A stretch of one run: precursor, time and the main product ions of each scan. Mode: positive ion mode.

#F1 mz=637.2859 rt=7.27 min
166.0838  14, 192.0999  14, 194.1166  13, 207.1140  15, 257.1253  12, 288.1460  20, 289.1491  11, 301.1530  100, 302.1576  26, 303.1324  23, 303.1722  14, 319.1962  11, 328.1427  14, 329.1499  18, 345.1468  18, 345.1764  13, 385.1712  14, 401.1633  16, 429.1658  39, 431.1835  25, 516.2323  15, 637.2868  38

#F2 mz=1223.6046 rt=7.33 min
155.0667  5, 301.1628  4, 303.1698  15, 347.1228  11, 365.1415  5, 452.1828  5, 506.1975  4, 508.2128  5, 543.2963  4, 583.2590  4, 587.2745  4, 593.3207  4, 615.3141  7, 629.2582  5, 631.2787  100, 632.2817  48, 633.2834  14, 634.3065  4, 934.4562  4, 1051.8409  4, 1221.5975  4, 1223.6031  27

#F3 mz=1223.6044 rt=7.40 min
347.1280  4, 365.1326  4, 452.1854  4, 506.1989  4, 508.2093  7, 631.2798  100, 632.2835  45, 633.2850  12, 1223.6028  28

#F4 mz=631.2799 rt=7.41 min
180.1019  27, 192.1003  13, 254.0686  12, 301.1545  12, 303.1693  26, 304.1678  12, 329.1214  51, 330.1237  18, 341.1222  40, 347.1263  100, 348.1310  31, 349.1288  18, 359.1275  20, 365.1385  62, 401.1363  15, 471.2068  13, 506.1962  16, 507.2058  14, 508.2088  46, 590.1639  21, 591.1619  21, 631.2814  80

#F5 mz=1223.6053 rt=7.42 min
303.1732  5, 347.1266  5, 365.1394  4, 508.2108  10, 616.3091  3, 631.2794  100, 631.3712  4, 632.2804  45, 633.2845  8, 1223.6029  31

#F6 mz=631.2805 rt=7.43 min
166.0853  16, 180.0992  21, 186.1366  13, 289.1440  14, 299.1416  22, 303.1675  18, 329.1198  42, 330.1201  17, 341.1263  18, 347.1264  100, 348.1290  14, 365.1371  64, 377.1321  25, 382.1190  17, 383.1300  16, 506.1947  31, 507.2130  17, 508.2067  23, 589.1568  12, 590.1569  34, 591.1592  31, 631.2809  73

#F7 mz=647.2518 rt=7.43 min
119.0837  27, 166.0863  39, 180.1024  67, 289.1440  24, 291.1680  25, 301.1483  28, 303.1662  43, 303.1941  30, 345.0830  40, 357.1751  24, 363.1003  41, 397.0782  100, 398.0952  43, 415.0919  32, 468.1617  32, 503.2406  24, 520.2424  33, 521.2536  37, 522.1655  50, 523.1732  82, 645.2518  33, 647.2502  83

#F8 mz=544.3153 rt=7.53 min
131.0837  4, 147.1134  5, 162.1120  100, 163.1146  9, 199.1475  3, 209.1308  6, 213.1621  7, 227.1409  6, 236.0930  9, 293.2266  5, 319.2403  6, 320.2461  4, 337.2509  15, 338.2556  3, 341.1882  6, 485.2296  8, 490.2920  17, 491.2957  6

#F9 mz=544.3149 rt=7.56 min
103.0396  6, 119.0831  6, 136.0412  8, 160.1203  6, 162.1116  100, 163.1152  8, 180.1012  8, 209.1308  7, 218.0851  9, 227.1410  10, 236.0906  11, 241.1959  8, 280.1763  7, 293.2289  6, 319.2417  7, 337.2528  17, 338.2535  8, 341.1874  9, 380.1822  7, 490.2936  15, 491.2942  11, 508.3069  8

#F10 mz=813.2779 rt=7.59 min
130.0833  13, 302.1625  11, 303.1680  10, 403.1419  8, 441.1931  12, 473.1722  8, 520.1678  10, 525.1337  10, 525.1840  9, 527.1297  11, 567.3102  8, 630.1952  10, 674.1921  17, 676.1748  24, 676.2156  12, 677.2020  9, 688.1934  55, 689.2016  100, 690.2020  52, 691.1990  64, 691.3361  14, 692.2057  29

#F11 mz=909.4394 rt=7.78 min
413.2680  36, 457.3237  19, 464.2236  19, 466.2293  54, 467.1982  21, 467.2352  23, 515.2974  21, 517.2402  23, 517.3137  74, 518.3382  35, 519.3306  100, 520.3320  19, 521.3383  20, 666.3196  22, 766.3428  70, 767.3508  38, 768.3536  20, 784.3519  75, 785.3583  28, 819.5109  19, 891.4277  36, 892.4299  21

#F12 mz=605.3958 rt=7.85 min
180.0998  38, 194.1171  23, 301.1549  18, 309.2578  46, 310.2589  20, 333.1779  23, 334.1934  18, 355.2617  53, 356.2669  21, 357.2794  18, 392.2453  99, 392.7478  77, 401.2521  100, 401.7535  54, 402.2542  19, 410.2586  68, 410.7570  37, 413.2675  18, 429.2297  22, 447.2383  60, 466.1979  36, 605.3896  24

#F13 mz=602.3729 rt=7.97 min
147.1167  7, 211.1425  6, 325.2504  18, 326.2585  8, 371.2572  17, 372.2602  7, 400.2447  9, 408.2425  24, 408.7424  14, 409.2481  16, 409.7530  10, 417.2457  20, 417.7480  16, 418.2527  14, 426.2527  100, 426.7536  47, 427.2140  25, 427.2569  20, 427.7545  6, 428.2299  6, 445.2246  44, 446.2293  13

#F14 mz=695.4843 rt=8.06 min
307.2237  25, 308.2283  5, 411.2507  100, 412.2535  35, 413.2600  10, 414.2681  3, 693.4375  4

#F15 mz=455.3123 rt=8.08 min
131.0827  13, 133.1008  9, 135.1150  14, 141.0651  15, 165.0908  9, 166.0922  7, 172.1741  7, 197.1320  13, 255.1338  8, 271.2010  7, 273.1642  12, 289.1542  8, 294.2390  12, 295.2423  11, 336.2880  14, 337.2889  10, 378.1765  7, 381.3334  7, 383.7088  7, 413.2707  7, 445.2285  11, 455.3124  100

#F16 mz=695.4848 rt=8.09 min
307.2236  21, 308.2292  3, 411.2496  100, 412.2520  22, 413.2559  7, 693.4268  3

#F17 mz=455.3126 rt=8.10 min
99.0438  18, 133.0999  18, 135.0794  17, 141.0630  20, 148.0868  13, 161.1347  15, 165.0954  15, 191.9649  14, 201.1284  13, 212.1160  19, 237.1001  13, 290.2875  19, 294.2401  23, 331.2095  20, 336.2893  23, 347.1917  13, 375.1827  12, 413.2669  22, 415.1660  13, 445.2232  21, 453.3246  18, 455.3143  100

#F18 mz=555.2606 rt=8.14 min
135.0851  5, 147.1145  11, 155.0807  7, 166.0832  5, 168.1010  7, 182.0616  6, 269.1938  6, 301.1343  7, 325.1961  6, 383.1735  6, 391.7126  6, 411.2198  7, 411.2502  10, 428.7502  5, 429.1578  5, 445.2257  6, 478.3882  5, 480.2921  7, 511.2311  11, 512.2421  8, 537.2452  11, 555.2585  100

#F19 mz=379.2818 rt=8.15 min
107.0859  48, 110.0976  33, 121.1045  30, 133.0999  35, 157.1071  31, 158.1078  33, 161.0658  33, 167.0938  58, 194.1134  51, 196.1082  36, 198.0894  45, 210.1288  42, 215.1815  37, 248.2039  34, 259.1673  30, 268.9330  33, 318.2521  39, 318.2843  53, 334.2717  41, 341.2960  38, 353.1692  32, 379.2799  100

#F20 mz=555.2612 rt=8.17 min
149.1318  14, 164.1046  9, 166.0871  16, 171.0076  9, 173.1300  13, 181.0670  9, 181.1026  8, 219.1180  9, 250.8721  8, 261.1537  8, 315.1732  8, 339.2158  8, 340.0877  9, 343.1370  10, 371.2544  8, 403.2962  13, 445.2277  11, 455.3239  10, 489.4111  8, 496.2495  13, 511.2340  22, 555.2587  100

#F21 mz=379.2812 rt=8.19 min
101.9993  26, 105.0694  29, 122.1069  26, 140.0197  27, 166.0738  27, 180.1001  41, 185.0968  27, 200.1512  36, 202.1006  26, 205.0998  26, 215.1777  41, 229.0948  27, 273.0691  26, 275.6998  26, 281.2292  28, 288.1986  35, 324.2467  26, 331.6836  32, 341.2845  30, 364.2029  26, 377.3459  35, 379.2807  100

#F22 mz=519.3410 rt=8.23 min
95.0589  4, 119.0855  4, 121.1001  5, 123.0951  3, 133.0996  4, 135.1178  4, 141.0658  93, 142.0671  12, 147.0751  3, 255.2132  3, 257.1508  3, 417.3105  15, 418.3139  6, 449.2534  3, 457.2331  4, 459.3158  8, 460.3272  4, 481.2766  4, 488.3672  3, 517.3180  5, 517.3821  7, 519.3406  100

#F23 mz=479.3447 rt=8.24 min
95.0591  6, 131.0860  6, 135.1132  9, 137.0974  10, 141.0663  100, 149.0958  6, 157.0987  7, 161.0961  5, 189.1279  6, 227.1778  6, 229.2152  5, 241.1200  13, 242.1247  6, 288.1391  6, 305.0991  6, 383.2893  7, 419.3273  10, 420.3342  5, 449.2630  5, 453.2465  5, 477.3271  5, 479.3457  89

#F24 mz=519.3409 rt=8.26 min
95.0602  5, 110.1039  3, 135.1211  4, 141.0661  100, 142.0684  11, 195.1186  3, 236.1799  4, 270.1324  3, 301.1539  4, 301.2022  4, 395.2172  3, 398.1793  3, 417.3093  11, 418.3106  5, 440.2438  3, 459.3183  11, 460.3244  4, 476.3011  3, 501.3456  4, 517.3124  6, 517.3622  8, 519.3418  97

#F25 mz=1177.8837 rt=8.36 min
339.2664  7, 357.2780  100, 358.2815  26, 359.2838  5, 373.2699  3, 375.2881  18, 376.2921  6, 785.5917  10, 786.5939  5

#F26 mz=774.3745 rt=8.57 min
110.0705  3, 161.1325  3, 166.0874  3, 201.1592  5, 276.3306  3, 337.2457  4, 357.2760  5, 358.1362  3, 361.2047  3, 369.1749  11, 370.1742  5, 382.0832  100, 383.0833  27, 384.0802  9, 391.1306  3, 421.1932  3, 431.2439  3, 431.7146  4, 457.3289  5, 463.3012  3, 572.2175  6, 626.3612  3

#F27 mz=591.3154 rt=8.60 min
103.0398  11, 114.0612  12, 166.0865  15, 180.1039  37, 190.1173  10, 253.1440  13, 289.2019  11, 301.1628  19, 303.1706  18, 343.1648  100, 344.1655  25, 345.1751  22, 357.6852  10, 382.0790  15, 391.6893  10, 393.1877  15, 464.2199  13, 464.2741  15, 478.3103  11, 495.3464  10, 589.3248  11, 591.3153  38

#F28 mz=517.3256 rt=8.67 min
113.0589  11, 139.0507  100, 148.1207  10, 154.0872  10, 157.1271  10, 160.0709  10, 166.1173  10, 187.1486  10, 191.1766  12, 201.0444  13, 207.0316  12, 217.0661  11, 246.2278  11, 250.2175  12, 404.1471  11, 415.2944  19, 429.6810  10, 447.1984  10, 490.2850  11, 499.3319  12, 515.2980  11, 517.3214  53

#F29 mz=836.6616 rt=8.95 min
147.1208  4, 155.0743  5, 168.0649  4, 175.0998  7, 187.1197  4, 229.1549  5, 258.1590  4, 314.1683  4, 375.2415  7, 440.5147  4, 460.6649  4, 498.1967  4, 498.2544  4, 569.2433  4, 582.8539  13, 614.8187  4, 681.7489  5, 690.1931  6, 709.7537  5, 710.7783  4, 748.5918  4, 836.6617  100

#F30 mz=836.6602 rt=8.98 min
129.1058  4, 166.0840  7, 180.9583  4, 203.0809  4, 247.0332  4, 247.1196  4, 303.1683  5, 324.2074  4, 325.1494  4, 326.1394  4, 387.1547  4, 404.2482  4, 433.1780  6, 473.3411  4, 511.2856  4, 545.2349  4, 582.8501  15, 583.8560  4, 681.7648  5, 709.7616  10, 726.4922  4, 836.6606  100

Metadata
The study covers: Homo sapiens, Rattus norvegicus
Mass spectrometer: maXis
Preparation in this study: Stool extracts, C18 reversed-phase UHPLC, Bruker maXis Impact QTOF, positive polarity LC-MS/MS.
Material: stool
Method: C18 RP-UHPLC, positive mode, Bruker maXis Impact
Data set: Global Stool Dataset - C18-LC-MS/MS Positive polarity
